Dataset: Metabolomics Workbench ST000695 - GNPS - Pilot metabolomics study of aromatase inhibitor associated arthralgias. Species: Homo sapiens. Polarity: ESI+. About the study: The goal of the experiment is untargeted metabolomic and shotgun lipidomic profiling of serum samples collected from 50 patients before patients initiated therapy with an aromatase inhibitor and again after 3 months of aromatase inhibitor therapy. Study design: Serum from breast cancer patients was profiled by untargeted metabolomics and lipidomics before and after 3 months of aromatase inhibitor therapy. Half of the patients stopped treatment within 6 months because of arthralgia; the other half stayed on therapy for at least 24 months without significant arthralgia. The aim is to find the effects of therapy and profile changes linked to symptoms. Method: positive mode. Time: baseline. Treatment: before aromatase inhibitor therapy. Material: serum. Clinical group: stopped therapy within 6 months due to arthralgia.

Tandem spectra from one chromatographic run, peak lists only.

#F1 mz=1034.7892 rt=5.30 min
184.074, 5% | 514.458, 5% | 638.415, 2% | 638.453, 23% | 695.024, 3% | 697.522, 100% | 698.527, 6% | 1034.798, 53%

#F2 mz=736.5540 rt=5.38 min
184.074, 33% | 678.507, 100%

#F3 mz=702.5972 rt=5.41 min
125.000, 2% | 184.073, 100% | 185.076, 20% | 684.549, 4% | 700.308, 2%

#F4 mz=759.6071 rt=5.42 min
184.074, 24% | 701.561, 100%

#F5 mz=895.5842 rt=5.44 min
184.073, 16% | 701.560, 100% | 895.588, 23%

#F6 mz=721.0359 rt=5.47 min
184.074, 3% | 461.791, 2% | 500.482, 8% | 501.494, 2% | 518.498, 7% | 621.348, 7% | 680.418, 2% | 691.000, 3% | 691.500, 7% | 721.037, 100%

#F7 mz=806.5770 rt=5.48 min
184.074, 74% | 550.354, 10% | 606.418, 6% | 650.436, 6% | 660.457, 7% | 661.469, 100% | 706.471, 6% | 724.543, 6% | 748.544, 8% | 760.547, 7%

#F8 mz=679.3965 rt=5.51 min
59.063, 24% | 124.998, 2% | 184.073, 100% | 185.076, 20% | 186.077, 5% | 621.335, 16% | 677.358, 4%

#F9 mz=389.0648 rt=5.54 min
116.968, 26% | 134.979, 3% | 195.036, 100% | 371.055, 19% | 389.064, 7%

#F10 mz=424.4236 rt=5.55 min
59.062, 100% | 101.056, 12% | 149.022, 16% | 230.244, 11% | 239.149, 34% | 355.255, 20% | 364.259, 87% | 407.335, 19% | 407.361, 9% | 424.430, 56%

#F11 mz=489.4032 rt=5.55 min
59.063, 24% | 167.069, 3% | 195.038, 4% | 237.078, 1% | 328.260, 3% | 431.346, 6% | 489.403, 100%

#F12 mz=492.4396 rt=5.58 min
165.090, 12% | 251.049, 6% | 307.110, 5% | 363.181, 18% | 419.232, 18% | 429.374, 87% | 447.345, 5% | 447.357, 8% | 475.297, 35% | 492.438, 100%

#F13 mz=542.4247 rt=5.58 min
101.062, 3% | 114.067, 34% | 224.999, 8% | 259.020, 4% | 429.365, 4% | 465.285, 3% | 507.334, 13% | 507.361, 5% | 525.355, 6% | 542.432, 100%

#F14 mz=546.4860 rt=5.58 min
100.113, 88% | 195.037, 24% | 511.374, 3% | 529.367, 9% | 546.488, 100%

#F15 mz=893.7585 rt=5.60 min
165.090, 15% | 166.094, 4% | 429.373, 100% | 430.375, 20% | 447.406, 7% | 614.510, 9% | 615.543, 4% | 616.516, 19% | 699.547, 4% | 711.557, 15%

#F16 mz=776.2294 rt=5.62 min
184.074, 15% | 281.052, 11% | 341.019, 14% | 355.069, 38% | 371.101, 43% | 429.089, 20% | 445.121, 21% | 503.111, 13% | 741.209, 12% | 776.229, 100%

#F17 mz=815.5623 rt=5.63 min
184.072, 10% | 195.035, 13% | 219.174, 34% | 233.192, 18% | 643.464, 4% | 728.589, 5% | 757.552, 12% | 798.556, 11% | 804.536, 10% | 815.565, 100%

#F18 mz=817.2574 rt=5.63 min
59.064, 11% | 179.107, 5% | 184.074, 6% | 219.171, 8% | 758.410, 5% | 758.447, 7% | 758.581, 5% | 800.516, 6% | 805.551, 3% | 817.261, 100%

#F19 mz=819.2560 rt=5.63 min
59.063, 15% | 184.073, 2% | 760.444, 12% | 819.256, 100%

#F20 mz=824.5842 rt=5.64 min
184.074, 15% | 766.536, 100% | 824.581, 63%

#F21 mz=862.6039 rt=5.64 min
184.073, 12% | 804.553, 100% | 862.609, 22%

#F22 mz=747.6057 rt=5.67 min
184.073, 44% | 689.561, 100% | 729.588, 3% | 747.601, 75%

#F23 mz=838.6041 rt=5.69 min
184.075, 21% | 578.524, 9% | 753.521, 3% | 779.543, 5% | 780.553, 100%

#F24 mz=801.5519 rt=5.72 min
203.144, 7% | 219.175, 100% | 566.358, 2% | 728.461, 9% | 784.523, 38% | 798.976, 3% | 801.548, 50%

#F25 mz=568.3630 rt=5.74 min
327.077, 6% | 383.141, 17% | 439.203, 53% | 495.264, 42% | 551.330, 100% | 568.357, 11%

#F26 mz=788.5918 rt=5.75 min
184.074, 15% | 730.538, 100% | 788.587, 24%

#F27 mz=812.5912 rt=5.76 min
184.073, 13% | 754.537, 100% | 794.617, 3% | 812.595, 39%

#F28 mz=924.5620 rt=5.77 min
184.074, 10% | 730.538, 100% | 924.560, 28%

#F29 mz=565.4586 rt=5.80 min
59.062, 26% | 195.035, 24% | 268.952, 5% | 310.996, 8% | 329.007, 17% | 371.054, 100% | 429.371, 26% | 487.431, 5% | 489.394, 78% | 565.457, 86%

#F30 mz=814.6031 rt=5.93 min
184.073, 61% | 496.339, 2% | 756.552, 100% | 780.546, 16% | 781.542, 3% | 814.598, 19%

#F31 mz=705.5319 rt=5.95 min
125.000, 2% | 184.073, 100% | 185.076, 38% | 186.077, 15% | 687.565, 5% | 703.320, 2%

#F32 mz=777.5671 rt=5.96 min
184.073, 47% | 185.075, 3% | 756.551, 100% | 757.549, 87% | 777.569, 42%

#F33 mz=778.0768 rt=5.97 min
184.072, 50% | 185.076, 7% | 595.442, 2% | 703.598, 2% | 719.459, 3% | 731.535, 2% | 756.555, 66% | 757.555, 100% | 758.561, 52%

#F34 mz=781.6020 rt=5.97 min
86.098, 3% | 125.000, 6% | 184.073, 100% | 185.076, 39% | 497.341, 2% | 779.049, 15%

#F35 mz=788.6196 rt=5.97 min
184.073, 25% | 185.076, 1% | 603.539, 2% | 645.405, 1% | 647.503, 13% | 730.536, 3% | 770.616, 1% | 780.552, 16% | 781.549, 2% | 788.624, 100%

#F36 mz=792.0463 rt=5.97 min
184.074, 69% | 524.313, 14% | 619.460, 16% | 743.455, 16% | 744.455, 21% | 780.550, 100% | 780.600, 13% | 781.557, 96% | 784.576, 19% | 792.039, 32%

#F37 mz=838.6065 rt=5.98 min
184.074, 11% | 780.552, 100% | 838.604, 14%

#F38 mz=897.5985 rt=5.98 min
184.073, 19% | 703.574, 100% | 897.603, 16%

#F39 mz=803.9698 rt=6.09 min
184.074, 38% | 619.470, 4% | 620.474, 25% | 744.466, 22% | 744.550, 7% | 745.555, 100% | 780.554, 5% | 781.563, 5% | 782.565, 33% | 783.570, 31%

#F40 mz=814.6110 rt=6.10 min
184.074, 14% | 756.553, 100% | 814.602, 21%

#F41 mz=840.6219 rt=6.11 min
184.074, 13% | 782.570, 100%

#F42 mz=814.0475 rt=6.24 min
184.074, 46% | 478.331, 4% | 550.326, 6% | 623.494, 8% | 756.537, 6% | 756.567, 4% | 804.563, 13% | 806.570, 100% | 807.573, 10% | 814.048, 41%

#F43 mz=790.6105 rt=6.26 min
184.073, 83% | 369.351, 11% | 404.394, 4% | 649.513, 5% | 732.553, 100% | 756.554, 15% | 757.554, 10% | 781.550, 2% | 782.571, 2% | 783.564, 2%

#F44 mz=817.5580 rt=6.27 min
184.074, 38% | 185.075, 4% | 645.482, 14% | 759.573, 14% | 769.478, 14% | 806.567, 100% | 807.570, 25% | 808.574, 30% | 809.583, 27% | 810.588, 17%

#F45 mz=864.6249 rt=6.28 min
184.073, 10% | 806.568, 100% | 864.621, 15%

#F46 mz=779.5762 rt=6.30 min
184.073, 49% | 185.076, 3% | 733.555, 2% | 758.568, 100% | 759.571, 79% | 779.573, 40%

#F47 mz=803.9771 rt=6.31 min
184.073, 54% | 185.077, 4% | 758.567, 7% | 782.568, 95% | 783.571, 100% | 784.574, 18%

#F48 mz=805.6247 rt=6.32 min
184.073, 71% | 621.487, 15% | 622.486, 89% | 745.477, 18% | 746.478, 100% | 759.567, 6% | 760.573, 8% | 782.567, 39% | 783.578, 13% | 784.573, 13%

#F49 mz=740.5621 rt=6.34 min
184.072, 21% | 599.500, 13% | 738.171, 1% | 740.555, 100%

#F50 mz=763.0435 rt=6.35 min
125.000, 6% | 184.072, 100% | 185.076, 35% | 186.078, 39% | 187.081, 9% | 496.340, 11% | 575.507, 5% | 749.585, 5% | 758.566, 59% | 759.559, 5%

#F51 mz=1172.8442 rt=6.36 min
184.073, 17% | 758.563, 100% | 759.572, 29% | 780.547, 33% | 781.547, 16% | 782.563, 95% | 783.570, 17% | 804.549, 43% | 806.564, 25% | 1172.834, 43%

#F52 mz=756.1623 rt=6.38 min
86.096, 2% | 125.001, 3% | 184.073, 100% | 185.076, 9% | 393.215, 4% | 754.106, 3% | 754.184, 3%

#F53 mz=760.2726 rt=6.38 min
86.098, 2% | 125.000, 4% | 184.073, 100% | 185.077, 23% | 186.078, 5%

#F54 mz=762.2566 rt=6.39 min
86.097, 2% | 125.000, 5% | 184.074, 100% | 185.076, 39% | 186.079, 29% | 187.080, 5% | 748.585, 11% | 758.571, 14%

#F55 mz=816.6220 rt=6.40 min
184.074, 15% | 758.571, 100% | 808.584, 2% | 816.615, 21%

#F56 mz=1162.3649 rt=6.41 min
184.073, 10% | 758.569, 100% | 759.572, 26% | 760.575, 6% | 782.568, 23% | 783.573, 19% | 784.575, 6% | 806.569, 8% | 807.570, 7% | 808.584, 41%

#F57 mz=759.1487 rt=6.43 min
86.098, 4% | 125.000, 9% | 184.073, 100% | 185.075, 12% | 496.338, 3% | 756.132, 5% | 757.133, 3%

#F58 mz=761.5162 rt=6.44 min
125.000, 2% | 184.073, 100% | 185.076, 41% | 186.078, 29% | 187.080, 3% | 759.133, 4%

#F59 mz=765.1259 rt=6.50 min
184.073, 22% | 579.535, 20% | 580.542, 5% | 623.503, 100% | 624.504, 39% | 754.570, 2% | 758.565, 4%

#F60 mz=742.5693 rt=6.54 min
184.073, 15% | 601.517, 76% | 742.561, 100%

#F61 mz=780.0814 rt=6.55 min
184.073, 30% | 758.568, 100% | 759.572, 12% | 760.577, 3%

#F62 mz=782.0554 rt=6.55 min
184.074, 100% | 185.077, 3% | 758.566, 7% | 759.572, 14% | 760.574, 14% | 761.576, 7% | 780.555, 2%

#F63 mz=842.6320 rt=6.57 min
184.074, 15% | 784.586, 100% | 842.628, 16%

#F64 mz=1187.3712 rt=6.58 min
184.073, 14% | 758.568, 42% | 759.568, 11% | 782.572, 23% | 784.584, 72% | 785.591, 22% | 806.570, 24% | 808.585, 100% | 809.591, 16% | 1187.360, 12%

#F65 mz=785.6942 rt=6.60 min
86.098, 4% | 125.001, 8% | 184.073, 100% | 184.962, 5% | 185.076, 39% | 186.232, 2% | 497.342, 2% | 602.520, 2% | 783.069, 20%

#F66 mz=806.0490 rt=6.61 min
184.074, 55% | 185.077, 5% | 784.584, 75% | 785.587, 100% | 786.590, 40%

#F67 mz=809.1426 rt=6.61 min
86.098, 3% | 125.000, 5% | 184.073, 100% | 185.076, 5% | 805.989, 3%

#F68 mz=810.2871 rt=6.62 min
125.000, 4% | 184.073, 100% | 185.076, 20% | 186.078, 5% | 807.986, 2%

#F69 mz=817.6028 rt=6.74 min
184.074, 21% | 185.078, 2% | 758.569, 2% | 759.572, 24% | 808.581, 22% | 809.585, 18% | 810.597, 1% | 817.594, 100%

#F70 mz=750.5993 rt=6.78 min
184.072, 15% | 361.274, 6% | 364.260, 6% | 386.276, 2% | 387.288, 20% | 390.276, 3% | 609.522, 100%

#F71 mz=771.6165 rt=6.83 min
184.073, 79% | 185.076, 18% | 186.077, 13% | 599.500, 11% | 723.491, 13% | 760.583, 100% | 761.588, 15% | 762.589, 17% | 763.594, 15% | 764.594, 7%

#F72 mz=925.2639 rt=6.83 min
355.068, 18% | 356.070, 9% | 371.100, 14% | 372.104, 9% | 429.089, 12% | 430.094, 9% | 445.121, 8% | 446.121, 9% | 890.239, 10% | 925.272, 100%

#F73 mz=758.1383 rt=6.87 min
125.000, 3% | 184.073, 100%

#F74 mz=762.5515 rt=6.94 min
125.000, 3% | 184.074, 100% | 185.077, 39% | 186.078, 16% | 378.277, 4% | 385.274, 9% | 621.522, 2% | 760.147, 6%

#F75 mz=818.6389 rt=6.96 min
184.073, 62% | 677.547, 3% | 760.584, 100% | 786.596, 3% | 808.586, 3% | 809.589, 3% | 810.597, 64% | 811.604, 4%

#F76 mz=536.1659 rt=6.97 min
147.066, 8% | 221.084, 5% | 281.052, 80% | 299.061, 14% | 326.966, 14% | 341.017, 11% | 415.038, 27% | 503.108, 31% | 519.138, 22% | 536.166, 100%

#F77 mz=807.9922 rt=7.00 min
184.073, 54% | 185.077, 4% | 786.599, 94% | 787.603, 100% | 788.605, 19%

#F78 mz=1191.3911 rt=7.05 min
184.073, 6% | 786.601, 100% | 787.604, 11% | 808.582, 7% | 809.584, 5% | 810.600, 51% | 811.600, 4% | 1191.387, 5%

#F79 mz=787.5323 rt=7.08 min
86.098, 3% | 125.000, 7% | 184.073, 100% | 184.962, 3% | 185.076, 37% | 185.830, 2% | 524.370, 3% | 525.373, 4% | 785.077, 17%

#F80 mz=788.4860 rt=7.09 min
125.000, 3% | 184.073, 100% | 185.076, 43% | 186.078, 16% | 786.070, 7%

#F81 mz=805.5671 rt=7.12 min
184.073, 11% | 502.327, 7% | 506.358, 6% | 603.531, 3% | 663.437, 4% | 782.573, 4% | 783.584, 4% | 786.597, 14% | 787.604, 5% | 805.572, 100%

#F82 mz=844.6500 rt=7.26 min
184.074, 11% | 786.603, 100% | 844.648, 23%

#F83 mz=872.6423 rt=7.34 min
184.074, 15% | 439.273, 1% | 813.620, 7% | 814.624, 55% | 872.655, 100%

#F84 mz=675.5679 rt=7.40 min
59.062, 19% | 184.073, 18% | 339.293, 3% | 640.617, 3% | 675.559, 100%

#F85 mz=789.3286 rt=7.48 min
125.000, 3% | 184.073, 100% | 185.076, 16% | 787.086, 4%

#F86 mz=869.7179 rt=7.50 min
184.073, 15% | 811.665, 100% | 869.715, 15%

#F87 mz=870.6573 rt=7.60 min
184.073, 11% | 811.567, 3% | 811.664, 2% | 812.621, 100% | 870.650, 32%

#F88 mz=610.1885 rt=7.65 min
221.085, 7% | 266.999, 6% | 281.054, 9% | 313.275, 14% | 337.274, 10% | 339.292, 5% | 355.071, 47% | 400.983, 4% | 575.503, 30% | 610.186, 100%

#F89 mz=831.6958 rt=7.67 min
184.074, 28% | 773.649, 51% | 831.692, 100%

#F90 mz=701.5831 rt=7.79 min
59.062, 15% | 184.073, 9% | 195.036, 1% | 339.305, 1% | 429.384, 1% | 701.575, 100%

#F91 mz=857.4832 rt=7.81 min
184.073, 20% | 195.036, 6% | 799.665, 100% | 857.480, 12%

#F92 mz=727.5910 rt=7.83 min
59.063, 7% | 59.075, 2% | 686.416, 16% | 727.601, 100%

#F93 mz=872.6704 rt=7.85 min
184.074, 15% | 813.681, 6% | 814.600, 2% | 814.683, 100%

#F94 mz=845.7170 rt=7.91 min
184.074, 17% | 787.588, 2% | 787.667, 100% | 845.718, 15%

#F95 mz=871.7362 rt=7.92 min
184.074, 15% | 813.684, 100% | 871.735, 14%

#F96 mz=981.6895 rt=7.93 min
184.073, 12% | 787.667, 100% | 981.694, 21%

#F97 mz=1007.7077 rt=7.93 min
184.073, 11% | 813.683, 100% | 1007.711, 23%

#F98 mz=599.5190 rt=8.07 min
59.064, 22% | 599.513, 100%

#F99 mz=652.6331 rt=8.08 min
59.063, 11% | 337.271, 12% | 355.323, 8% | 379.293, 3% | 407.323, 3% | 547.473, 2% | 576.562, 4% | 617.549, 14% | 634.593, 3% | 652.632, 100%

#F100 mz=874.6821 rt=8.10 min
184.074, 24% | 816.647, 100%
